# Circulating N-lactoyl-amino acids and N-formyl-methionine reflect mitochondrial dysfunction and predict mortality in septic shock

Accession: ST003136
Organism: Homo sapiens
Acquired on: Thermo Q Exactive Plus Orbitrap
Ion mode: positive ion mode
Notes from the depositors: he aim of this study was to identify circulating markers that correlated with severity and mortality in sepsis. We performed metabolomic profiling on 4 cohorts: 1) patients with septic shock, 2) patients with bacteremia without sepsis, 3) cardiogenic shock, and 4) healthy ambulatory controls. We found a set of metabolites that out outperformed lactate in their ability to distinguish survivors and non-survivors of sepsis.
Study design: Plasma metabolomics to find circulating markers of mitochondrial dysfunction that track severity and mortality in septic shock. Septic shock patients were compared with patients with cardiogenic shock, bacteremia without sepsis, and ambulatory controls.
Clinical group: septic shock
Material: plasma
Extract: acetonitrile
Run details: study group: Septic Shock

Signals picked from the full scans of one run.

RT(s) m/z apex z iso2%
230 275.160 1.7e5 - -
230 383.112 1.2e5 - -
230 243.069 1.0e5 - -
230 120.044 6.0e4 - -
230 216.123 4.1e4 - -
231 146.118 8.9e5 1 -
231 274.119 4.6e5 1 -
231 387.326 2.7e5 - -
231 599.379 1.5e5 - -
231 538.149 1.4e5 - -
231 251.075 1.2e5 - -
231 100.022 1.2e5 - -
231 112.039 1.0e5 - -
231 231.134 8.4e4 - -
231 229.118 7.4e4 - -
231 285.123 6.3e4 - -
231 264.054 5.3e4 - -
231 248.078 5.0e4 - -
232 269.088 5.9e5 - -
232 298.115 5.3e5 - -
232 315.080 4.2e5 1 -
232 346.064 3.9e5 - -
232 118.065 3.5e5 - -
232 299.139 3.4e5 1 -
232 337.143 3.3e5 1 -
232 166.072 3.3e5 - -
232 458.148 3.1e5 - -
232 144.045 2.0e5 - -
232 99.055 1.9e5 - -
232 355.114 1.7e5 - -
232 302.196 1.6e5 - -
232 408.180 1.5e5 - -
232 413.069 1.3e5 - -
232 143.107 1.2e5 - -
232 621.361 1.2e5 - -
232 203.082 1.2e5 - -
232 269.138 1.1e5 - -
232 530.333 1.1e5 - -
232 305.149 1.0e5 - -
232 180.087 7.3e4 - -
232 221.092 7.2e4 - -
232 244.118 7.1e4 - -
232 312.155 6.9e4 - -
232 266.140 6.8e4 - -
232 314.779 6.7e4 - -
232 581.369 6.6e4 - -
232 528.317 6.6e4 - -
232 364.142 6.1e4 - -
232 250.988 5.9e4 - -
232 498.270 5.8e4 - -
232 258.818 5.4e4 - -
232 290.105 5.3e4 - -
232 808.904 5.2e4 - -
232 239.106 5.2e4 - -
232 484.244 5.2e4 - -
232 154.086 4.8e4 - -
232 251.128 4.7e4 - -
232 275.095 4.3e4 - -
232 178.053 4.1e4 - -
234 80.948 8.9e5 - -
234 287.100 3.9e5 - -
234 82.945 3.6e5 - -
234 152.057 2.7e5 - -
234 96.922 2.6e5 - -
234 75.055 2.4e5 - -
234 360.069 2.2e5 - -
234 125.071 1.8e5 - -
234 535.288 1.8e5 - -
234 271.075 1.7e5 - -
234 134.060 1.7e5 - -
234 172.072 1.6e5 - -
234 89.035 1.6e5 - -
234 196.865 1.2e5 - -
234 155.045 1.2e5 - -
234 218.043 1.2e5 - -
234 249.021 1.1e5 - -
234 138.907 1.1e5 - -
234 256.821 1.1e5 - -
234 98.919 1.0e5 - -
234 343.006 9.0e4 - -
234 345.003 8.6e4 - -
234 188.092 8.1e4 - -
234 140.904 8.0e4 - -
234 112.896 7.7e4 - -
234 254.824 7.6e4 - -
234 142.061 7.5e4 - -
234 170.081 7.4e4 - -
234 173.129 6.8e4 - -
234 222.076 6.4e4 - -
234 179.074 6.0e4 - -
234 369.152 5.7e4 - -
234 718.022 5.3e4 - -
234 272.795 5.1e4 - -
234 223.089 5.1e4 - -
234 200.859 4.9e4 - -
234 312.782 4.8e4 - -
234 720.019 4.8e4 - -
234 716.025 4.8e4 - -
234 191.107 4.4e4 - -
234 341.009 4.2e4 - -
234 139.025 4.1e4 - -
235 168.066 2.0e5 - -
235 430.316 1.6e5 1 -
235 291.070 1.5e5 - -
235 198.862 1.2e5 - -
235 189.087 1.1e5 - -
235 98.071 8.4e4 - -
235 307.044 5.9e4 - -
235 274.165 5.5e4 - -
235 303.074 4.3e4 - -
235 320.097 4.3e4 - -
236 171.063 5.2e5 - -
236 406.189 2.1e5 1 -
236 134.027 1.9e5 - -
236 186.113 1.7e5 - -
236 376.167 1.2e5 - -
236 263.103 1.2e5 - -
236 237.087 7.5e4 - -
236 291.119 7.4e4 - -
236 88.022 7.2e4 - -
236 326.196 6.3e4 - -
236 173.165 6.2e4 - -
236 194.054 5.2e4 - -
236 376.269 4.6e4 - -
236 347.961 4.2e4 - -
237 168.102 7.6e5 1 -
237 150.092 5.9e5 1 -
237 152.071 2.6e5 - -
237 313.101 1.6e5 - -
237 174.998 7.0e4 - -
237 300.181 5.2e4 - -
239 189.074 9.8e5 - -
239 100.076 3.2e5 - -
239 174.113 1.9e5 - -
239 474.322 1.3e5 1 -
239 461.906 1.3e5 - -
239 416.593 6.8e4 - -
239 275.106 5.8e4 - -
239 196.095 5.6e4 - -
239 317.056 5.3e4 - -
240 73.076 1.7e5 - -
240 227.053 8.8e4 - -
240 136.048 5.0e4 - -
240 216.077 4.4e4 - -
241 244.154 8.0e5 1 -
241 104.992 2.6e5 - -
241 307.020 2.5e5 - -
241 252.196 1.6e5 - -
241 158.154 8.7e4 - -
241 200.997 8.5e4 - -
241 195.088 6.3e4 - -
241 346.018 6.2e4 - -
241 222.097 4.3e4 - -
242 118.065 9.2e5 - -
242 100.112 5.3e5 - -
242 265.035 3.2e5 - -
242 176.038 2.4e5 - -
242 199.001 2.4e5 - -
242 176.128 2.0e5 - -
242 428.300 1.4e5 - -
242 533.091 1.0e5 - -
242 395.196 8.8e4 - -
242 491.107 7.8e4 - -
242 420.204 6.5e4 - -
242 214.090 6.2e4 - -
242 199.180 5.5e4 - -
242 605.670 4.6e4 - -
242 138.066 4.5e4 - -
244 431.169 8.2e5 1 -
244 475.133 5.5e5 1 -
244 157.076 3.8e5 - -
244 701.204 3.7e5 1 -
244 142.065 1.9e5 - -
244 338.150 1.8e5 - -
244 136.022 1.6e5 - -
244 219.076 1.3e5 - -
244 158.084 1.3e5 - -
244 228.076 1.1e5 - -
244 219.170 9.3e4 - -
244 605.956 8.6e4 - -
244 637.402 6.8e4 - -
244 549.055 5.1e4 - -
244 463.069 4.4e4 - -
245 130.065 7.2e5 - -
245 206.095 6.8e5 - -
245 91.054 4.9e5 1 -
245 170.060 3.9e5 - -
245 679.222 3.0e5 1 -
245 560.306 2.7e5 - -
245 285.144 2.6e5 - -
245 115.054 2.2e5 - -
245 353.171 2.2e5 - -
245 291.031 2.2e5 - -
245 189.068 2.2e5 - -
245 180.102 2.2e5 - -
245 344.102 2.0e5 - -
245 565.262 2.0e5 - -
245 336.135 1.9e5 - -
245 380.256 1.9e5 - -
245 333.078 1.8e5 - -
